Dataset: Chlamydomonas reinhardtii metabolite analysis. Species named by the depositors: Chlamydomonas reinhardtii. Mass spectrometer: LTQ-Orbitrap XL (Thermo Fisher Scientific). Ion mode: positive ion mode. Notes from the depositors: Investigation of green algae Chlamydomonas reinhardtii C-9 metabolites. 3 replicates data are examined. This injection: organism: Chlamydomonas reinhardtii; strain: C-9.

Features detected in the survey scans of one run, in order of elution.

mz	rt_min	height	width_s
839.3886	35.26	7.6e4	19
1620.4911	35.26	7.2e4	30
820.9034	35.26	6.1e4	35
940.3728	35.26	5.5e4	19
583.2984	35.26	5.2e4	17
939.3742	35.26	5.2e4	23
307.9922	35.26	5.2e4	15
1196.9220	35.26	5.1e4	30
867.4357	35.26	4.2e4	17
519.7867	35.26	3.5e4	37
1125.8559	35.26	3.3e4	39
844.9038	35.29	7.0e4	22
848.8770	35.29	4.4e4	85
886.8860	35.29	3.2e4	53
1116.0557	35.44	1.8e5	37
985.4715	35.44	1.6e5	37
870.3894	35.44	1.4e5	37
958.3905	35.44	1.3e5	119
491.3355	35.44	1.2e5	44
847.3766	35.44	1.1e5	80
810.8628	35.44	6.1e4	46
1164.0384	35.44	5.9e4	18
1121.2011	35.44	5.8e4	13
1105.5266	35.44	5.7e4	29
309.9886	35.44	5.5e4	15
742.6981	35.44	5.1e4	31
1186.6517	35.44	4.8e4	11
1912.1055	35.44	4.6e4	9
609.2291	35.44	4.5e4	20
753.0664	35.44	4.1e4	33
810.9934	35.44	3.9e4	13
802.9026	35.44	3.8e4	15
1112.8744	35.44	3.7e4	51
699.2265	35.44	3.7e4	105
932.3848	35.44	3.6e4	49
1291.3046	35.44	3.5e4	24
1363.7677	35.44	3.4e4	30
811.3378	35.44	3.3e4	22
1104.7058	35.48	1.6e5	74
1088.2133	35.48	1.1e5	43
811.4487	35.48	7.6e4	11
878.3735	35.48	7.3e4	73
376.0254	35.48	6.0e4	36
839.8897	35.48	5.9e4	42
811.3862	35.48	5.6e4	42
608.2733	35.48	5.3e4	69
667.2393	35.48	3.9e4	51
309.9845	35.48	3.8e4	46
1099.8698	35.48	3.7e4	9
664.6395	35.48	3.6e4	33
542.2817	35.48	3.6e4	13
1121.5329	35.48	3.5e4	34
984.3118	35.48	3.5e4	28
558.5915	35.48	3.3e4	13
1123.6344	35.55	3.6e4	31
810.3370	35.59	5.1e4	25
310.0034	35.59	4.4e4	27
609.2307	35.59	3.7e4	38
1120.8678	35.70	4.0e4	103
1490.7918	35.70	3.9e4	11
1144.0312	35.70	3.5e4	18
415.9495	35.74	5.9e4	36
1196.5875	35.74	4.5e4	29
781.9044	35.74	3.6e4	14
540.6274	35.74	3.1e4	48
308.0067	35.77	5.5e4	36
1620.1565	35.77	5.4e4	18
1123.7204	35.77	4.5e4	34
811.4429	35.77	4.4e4	16
564.2911	35.77	4.0e4	34
1911.6053	35.77	3.7e4	16
1197.2558	35.81	8.2e4	29
816.9090	35.81	7.0e4	13
810.3626	35.81	6.4e4	20
878.8751	35.81	6.3e4	71
546.2783	35.81	4.9e4	16
1105.1935	35.81	4.6e4	27
886.3850	35.81	4.4e4	57
940.3731	35.81	4.2e4	25
1105.8594	35.81	3.8e4	15
881.8828	35.81	3.5e4	52
1163.5376	35.81	3.5e4	64
932.8838	35.81	3.5e4	29
826.9107	35.81	3.4e4	52
1175.0284	35.81	3.2e4	20
889.3633	35.81	3.2e4	76
1491.0442	35.81	3.1e4	34
810.3408	35.92	4.3e4	47
609.2459	35.96	3.3e4	41
1621.1591	36.00	6.5e4	43
847.8780	36.04	1.2e5	78
1120.5344	36.04	5.5e4	41
758.0603	36.04	3.4e4	36
1123.6311	36.08	4.1e4	44
562.3439	36.11	8.0e4	18
810.3869	36.15	1.3e5	36
535.9392	36.15	8.5e4	11
533.7665	36.15	8.4e4	14
810.4920	36.15	5.6e4	72
415.9498	36.15	5.5e4	23
